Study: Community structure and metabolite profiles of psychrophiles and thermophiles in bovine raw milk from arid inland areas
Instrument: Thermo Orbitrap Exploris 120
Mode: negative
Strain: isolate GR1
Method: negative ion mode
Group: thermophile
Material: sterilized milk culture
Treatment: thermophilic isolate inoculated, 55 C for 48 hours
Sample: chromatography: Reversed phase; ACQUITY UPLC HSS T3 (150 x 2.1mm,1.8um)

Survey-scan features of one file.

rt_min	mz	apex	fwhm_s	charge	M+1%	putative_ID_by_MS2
7.15	467.3178	4.9e5	5	-	-
7.15	477.2658	4.8e5	5	-	-
7.15	767.4286	3.6e5	4	-	-
7.15	662.5048	2.9e5	4	-	-
7.16	299.2599	4.0e5	6	-	-
7.16	533.4259	6.6e6	3	1	33
7.16	531.4102	1.4e6	2	1	28
7.16	591.4318	1.3e6	3	1	36
7.16	815.5015	3.0e5	2	-	-
7.17	660.4903	1.2e6	3	1	45
7.17	408.2188	9.9e5	7	-	-
7.17	555.3377	3.7e5	2	-	-
7.18	277.2180	1.3e6	3	1	22	C18H29O2-
7.19	609.4941	4.2e5	3	1	41
7.19	625.4164	1.3e6	2	1	40
7.19	437.1977	4.1e5	3	-	-
7.19	598.4526	3.2e5	2	-	-
7.20	547.4053	3.0e5	2	1	36
7.20	114.9344	2.9e6	2	-	-
7.20	118.9272	1.8e6	3	-	-
7.20	631.4826	3.3e5	5	-	-
7.21	325.2181	2.5e6	2	1	21	C22H29O2-
7.21	426.2925	5.4e5	2	2	39
7.21	543.4462	2.9e5	10	-	-
7.22	600.4685	3.5e6	3	1	41
7.22	118.9272	1.8e6	2	-	-
7.23	634.4735	6.5e5	2	1	29
7.23	547.4421	2.5e5	3	-	-
7.24	674.5080	2.3e6	2	1	43
7.24	822.5421	1.2e6	3	1	48
7.24	597.4215	2.6e5	1	-	-
7.24	605.4799	2.4e5	6	-	-
7.24	573.4209	9.2e5	3	1	44
7.24	339.2335	2.4e5	2	-	-
7.25	239.0602	2.1e7	2	-	-
7.25	223.0288	7.1e6	3	-	-
7.25	114.9344	3.4e6	4	-	-
7.25	588.4683	2.9e6	4	1	33
7.25	240.0592	2.8e6	2	1	9
7.25	507.1229	2.5e6	2	1	39
7.25	241.0570	2.1e6	2	-	-
7.25	497.0943	1.1e6	2	1	37
7.25	224.0276	9.5e5	3	-	-
7.25	225.0257	7.0e5	2	-	-
7.25	149.0098	3.7e5	2	-	-
7.25	165.0412	3.4e6	3	1	5
7.25	166.0408	3.6e5	2	-	-
7.26	632.4949	1.5e6	3	1	40
7.26	959.5974	5.9e5	19	-	-
7.26	886.6640	1.2e6	22	-	-	C49H92NO12-
7.26	447.3518	3.6e5	4	-	-
7.27	618.4790	1.7e6	3	1	38
7.27	575.4369	1.3e6	3	1	39
7.27	876.6353	2.3e5	19	-	-
7.27	351.2035	3.3e6	3	1	21
7.27	305.1981	1.3e6	2	1	14
7.27	657.1600	5.6e5	5	1	50
7.27	341.1745	2.4e5	2	-	-
7.27	669.4898	2.3e5	5	-	-
7.28	353.1747	6.0e5	3	1	24
7.28	750.5200	2.8e5	1	-	-
7.28	363.2035	8.5e6	3	1	22
7.28	317.1981	1.8e6	2	1	22
7.28	587.4369	4.5e5	3	1	40
7.29	313.0792	1.8e6	5	1	22
7.29	655.1613	1.4e6	5	1	57
7.29	355.2285	6.1e5	3	1	32
7.29	662.5067	4.3e5	4	1	50
7.29	806.5494	4.0e5	2	1	45
7.29	401.2340	3.7e5	2	-	-
7.29	327.2338	2.7e5	3	-	-
7.30	118.9272	2.0e6	4	-	-
7.30	564.3459	1.6e6	2	1	36
7.30	791.5012	4.4e5	3	1	43
7.30	485.3283	4.4e5	5	-	-
7.30	297.2442	3.6e5	4	-	-
7.30	630.3898	3.5e5	8	-	-
7.30	561.4212	2.6e5	3	-	-
7.31	642.4794	4.9e5	4	1	38
7.31	439.3228	4.3e5	5	1	31
7.32	323.1904	2.6e5	3	-	-
7.32	519.4102	4.4e6	2	1	31
7.32	118.9272	2.0e6	1	-	-
7.32	227.2021	2.0e6	3	1	16
7.32	559.4780	1.6e6	3	1	43
7.32	658.5107	1.2e6	5	1	37
7.32	787.6296	1.1e6	2	1	64
7.32	629.3865	8.2e5	9	-	-
7.32	836.5588	6.9e5	2	1	47
7.32	551.3425	6.5e5	3	1	39
7.32	661.3765	5.4e5	2	1	45
7.32	443.3385	4.4e5	3	-	-
7.32	979.6929	3.0e5	2	1	63
7.32	751.5429	2.8e5	3	1	51
7.32	688.5230	2.7e5	3	-	-
7.32	382.2518	2.5e5	5	-	-
7.33	455.3540	4.1e6	3	1	37
7.33	409.2230	3.1e5	6	-	-
7.33	501.3599	3.1e5	3	-	-
7.33	555.2798	2.6e5	3	-	-
7.34	489.2657	2.9e5	5	-	-
7.35	646.5106	9.7e5	3	1	43
7.35	709.5154	2.4e5	4	-	-
7.35	781.4447	2.9e5	4	1	47
7.35	468.3211	7.1e5	5	1	17
7.35	817.5164	5.9e5	3	1	48
7.35	820.5620	2.6e5	2	-	-
7.36	602.4843	1.7e6	5	1	43
7.36	799.5982	4.3e5	5	1	57
7.37	118.9272	2.2e6	3	-	-
7.37	439.2136	7.0e5	3	1	36
7.38	114.9344	3.6e6	3	-	-
7.38	467.3177	2.1e6	5	-	-
7.38	477.2658	1.9e6	5	1	29
7.38	644.4951	9.5e5	3	1	43
7.38	660.4904	5.8e5	3	1	36
7.38	116.9234	5.7e5	15	-	-
7.38	684.4888	3.0e5	2	-	-
7.38	605.4089	3.7e5	3	-	-
7.38	563.3063	2.7e5	5	-	-
7.39	116.9359	2.3e5	8	-	-
7.40	575.4368	2.7e6	3	1	41
7.40	672.5269	7.7e5	3	1	37
7.40	655.4234	5.6e5	2	1	45
7.40	557.4259	4.7e5	2	1	30
7.40	682.3017	2.4e5	2	-	-
7.42	461.3679	3.4e6	3	1	28
7.42	683.5058	1.2e6	4	1	40
7.42	587.4370	1.1e6	3	1	38
7.42	681.2985	5.1e5	2	-	-
7.42	656.4942	3.1e5	3	-	-
7.42	327.2912	2.5e5	3	-	-
7.42	559.4418	2.8e6	3	1	35
7.43	714.5388	3.5e5	2	-	-
7.43	603.4326	3.2e5	3	-	-
7.44	787.6296	7.4e5	3	1	50
7.44	551.3425	4.1e5	3	1	31
7.45	339.2335	7.7e7	3	1	26
7.45	561.4576	3.2e6	3	1	35
7.45	455.3540	2.2e6	3	1	28
7.45	163.1132	4.4e5	2	-	-
7.45	499.4378	6.5e5	2	1	31
7.45	777.5589	5.9e5	3	1	66
7.45	116.9237	5.7e5	6	-	-
7.45	589.4523	4.8e5	3	1	37
7.45	499.3441	2.4e5	3	-	-
7.45	788.5725	2.4e5	2	1	66
7.46	585.4938	2.6e6	3	1	45
7.46	699.5797	3.6e5	3	1	43
7.46	674.5076	3.0e5	2	-	-
7.46	253.2178	5.6e6	3	1	17
7.46	349.2059	5.0e5	3	-	-
